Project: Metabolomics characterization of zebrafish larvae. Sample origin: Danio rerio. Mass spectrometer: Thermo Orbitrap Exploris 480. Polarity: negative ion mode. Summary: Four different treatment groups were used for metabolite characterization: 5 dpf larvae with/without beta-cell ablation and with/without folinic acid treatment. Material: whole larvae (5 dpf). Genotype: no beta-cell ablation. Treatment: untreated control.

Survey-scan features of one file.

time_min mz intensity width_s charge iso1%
4.08 166.051 3.2e5 16 - -
4.08 85.030 2.8e5 16 - -
4.08 896.544 2.1e5 9 1 61
4.08 293.070 8.0e4 7 - -
4.08 112.015 7.1e4 20 - -
4.09 95.025 2.9e5 35 - -
4.10 158.082 8.4e4 16 - -
4.12 153.086 3.7e5 49 - -
4.12 895.557 1.0e5 34 - -
4.12 784.492 8.0e4 14 - -
4.13 277.086 1.2e5 28 - -
4.15 109.041 1.2e5 12 - -
4.15 263.044 7.0e4 14 - -
4.16 116.929 4.9e5 35 - -
4.17 115.040 1.7e5 10 - -
4.18 131.010 1.2e5 12 - -
4.18 103.015 9.9e4 12 - -
4.20 193.086 3.1e5 22 - -
4.20 101.024 2.0e5 25 - -
4.20 869.545 8.7e4 16 - -
4.20 829.607 8.2e4 52 - -
4.21 187.072 7.4e4 16 - -
4.22 137.986 9.5e4 27 - -
4.22 102.957 6.4e4 18 - -
4.24 106.041 1.5e5 87 - -
4.25 219.051 2.3e5 41 - -
4.25 165.041 7.2e4 16 - -
4.29 201.040 2.1e5 49 - -
4.30 105.038 1.1e5 54 - -
4.30 244.046 9.0e4 33 - -
4.31 158.021 9.1e4 10 - -
4.31 820.532 6.7e4 20 - -
4.32 159.030 1.3e5 50 - -
4.32 103.015 8.1e4 3 - -
4.33 171.030 1.0e5 35 - -
4.34 352.043 1.7e5 24 - -
4.34 73.521 6.4e4 18 - -
4.35 201.113 6.0e5 22 1 13
4.35 201.027 2.0e5 16 - -
4.35 259.112 1.8e5 45 - -
4.35 187.061 1.1e5 24 - -
4.35 128.010 6.7e4 7 - -
4.35 174.964 6.3e4 28 - -
4.35 898.560 6.2e4 26 - -
4.35 227.202 6.0e4 15 - -
4.37 102.010 2.1e5 13 - -
4.37 159.066 6.9e4 31 - -
4.37 280.031 6.5e4 32 - -
4.39 187.024 2.6e5 81 - -
4.39 635.195 1.2e5 14 1 33
4.39 292.022 7.3e4 12 - -
4.39 405.104 7.2e4 10 - -
4.39 420.080 6.4e4 16 - -
4.40 103.015 1.3e5 15 - -
4.41 235.060 5.2e5 21 - -
4.41 297.059 4.2e5 16 - -
4.41 530.158 2.8e5 15 1 21
4.41 420.098 2.6e5 16 - -
4.41 294.102 2.3e5 7 - -
4.41 357.080 1.0e5 26 - -
4.41 480.120 9.2e4 28 - -
4.41 591.181 8.4e4 13 - -
4.41 178.037 7.9e4 24 - -
4.42 332.058 3.0e5 18 1 14
4.42 243.034 1.7e5 20 - -
4.42 528.149 8.0e4 11 - -
4.42 410.095 7.2e4 17 - -
4.42 354.040 7.0e4 17 - -
4.42 333.989 6.6e4 17 - -
4.42 341.051 6.4e4 14 - -
4.44 126.965 3.4e5 174 - -
4.46 116.929 4.8e5 27 - -
4.46 115.015 7.3e4 24 - -
4.46 438.090 6.0e4 12 - -
4.47 117.056 2.2e5 22 - -
4.47 331.065 1.2e5 13 - -
4.47 73.522 1.2e5 27 - -
4.47 611.158 7.6e4 17 - -
4.48 99.009 4.6e5 12 - -
4.48 161.936 1.3e5 16 - -
4.48 256.237 6.2e4 16 - -
4.49 104.025 5.3e5 67 - -
4.49 95.025 3.2e5 26 - -
4.49 159.939 2.5e5 21 - -
4.49 204.942 8.8e4 18 - -
4.49 110.000 6.2e4 24 - -
4.50 294.106 3.0e5 29 - -
4.50 362.072 2.9e5 29 1 19
4.51 122.025 1.4e5 18 - -
4.51 564.344 7.3e4 11 - -
4.51 376.087 7.2e4 28 - -
4.52 129.042 9.4e4 19 - -
4.55 120.032 2.6e5 8 - -
4.55 819.528 9.3e4 33 - -
4.55 91.004 7.6e4 44 - -
4.55 121.016 7.5e4 20 - -
4.55 175.061 6.5e4 10 - -
4.55 118.016 6.4e4 12 - -
4.56 99.009 6.2e5 3 - -
4.56 234.051 1.0e5 11 - -
4.56 338.074 8.0e4 18 - -
4.57 79.030 6.0e5 35 1 6
4.57 294.056 1.1e5 3 - -
4.57 302.051 7.9e4 16 - -
4.58 760.492 1.1e5 40 1 53
4.59 110.976 6.8e5 4 - -
4.60 494.756 6.3e4 20 - -
4.61 896.563 6.7e4 30 - -
4.61 206.068 6.3e4 24 - -
4.61 811.511 6.0e4 29 - -
4.61 300.040 6.0e4 15 - -
4.64 88.004 4.9e5 16 - -
4.64 103.015 1.3e5 13 - -
4.64 112.972 6.2e4 9 - -
4.66 406.067 5.7e5 13 1 17
4.66 189.034 1.0e5 18 - -
4.66 862.560 8.4e4 25 - -
4.66 219.015 8.1e4 20 - -
4.67 191.108 1.6e5 136 1 16
4.67 222.063 1.2e5 12 - -
4.67 229.000 9.9e4 39 - -
4.67 315.003 8.9e4 9 - -
4.68 845.544 3.3e5 40 1 54
4.68 151.040 2.1e5 52 - -
4.68 849.547 1.1e5 32 - -
4.68 282.252 8.9e4 110 - -
4.68 377.055 6.8e4 30 - -
4.69 468.101 1.0e5 24 - -
4.69 196.045 1.0e5 18 - -
4.69 347.027 6.2e4 18 - -
4.70 191.020 2.9e5 52 1 10
4.70 303.003 2.4e5 12 1 12
4.70 145.014 1.1e5 41 - -
4.70 105.017 8.3e4 27 - -
4.70 486.111 7.2e4 10 1 32
4.71 111.009 3.2e5 16 - -
4.71 197.046 6.4e4 34 - -
4.74 110.976 6.5e5 7 - -
4.74 109.041 2.3e5 51 - -
4.74 234.026 2.2e5 27 1 13
4.75 80.965 6.3e5 5 - -
4.75 85.030 2.5e5 35 - -
4.75 254.016 2.4e5 39 - -
4.75 481.247 2.3e5 27 - -
4.75 208.986 1.8e5 47 - -
4.75 103.004 1.6e5 31 - -
4.75 269.106 6.5e4 20 - -
4.76 216.015 3.4e5 20 1 11
4.76 229.997 1.6e5 33 1 21
4.77 129.019 4.8e5 43 - -
4.77 142.999 2.5e5 33 - -
4.77 295.031 6.4e4 20 - -
4.78 99.009 7.3e5 17 - -
4.78 173.009 6.4e5 37 1 8
4.78 200.024 1.6e5 14 - -
4.78 494.254 9.2e4 33 - -
4.79 112.988 2.5e5 33 - -
4.79 482.756 8.4e4 21 - -
4.81 88.004 4.5e5 12 - -
4.82 481.748 1.1e5 25 - -
4.83 83.014 6.2e4 16 - -
4.85 99.009 6.4e5 15 - -
4.85 150.067 4.3e5 16 - -
4.85 349.098 1.7e5 35 - -
4.85 71.014 1.3e5 34 - -
4.85 149.064 1.1e5 16 - -
4.85 200.998 1.0e5 19 - -
4.85 343.098 9.2e4 14 - -
4.85 127.001 9.0e4 47 - -
4.85 210.983 7.9e4 31 - -
4.86 875.562 1.2e5 28 - -
4.86 295.067 1.1e5 34 - -
4.86 263.140 7.3e4 20 - -
4.87 172.098 2.4e5 20 1 14
4.87 237.025 7.2e4 28 - -
4.90 133.060 1.5e5 16 - -
4.90 837.524 1.3e5 35 - -
4.90 763.580 6.8e4 20 - -
4.91 164.035 8.7e4 20 - -
4.91 106.078 6.3e4 17 - -
4.91 765.576 6.0e4 20 - -
4.92 482.254 1.5e5 24 - -
4.93 762.576 1.3e5 20 - -
4.96 293.151 6.2e4 16 - -
4.99 243.171 6.9e5 19 - -
4.99 324.060 6.3e5 30 1 10
4.99 162.021 4.8e5 13 - -
4.99 871.560 4.0e5 33 1 56
4.99 278.090 2.9e5 29 - -
4.99 85.030 2.2e5 19 - -
4.99 874.560 1.8e5 25 - -
4.99 155.010 1.1e5 14 - -
4.99 354.048 9.3e4 8 - -
4.99 323.062 8.4e4 13 - -
4.99 888.576 7.4e4 30 - -
4.99 148.062 7.2e4 25 - -
5.00 171.066 4.3e5 20 1 11
5.00 161.017 8.0e4 10 - -
5.01 117.028 1.2e5 16 - -
5.03 103.015 9.9e4 3 - -
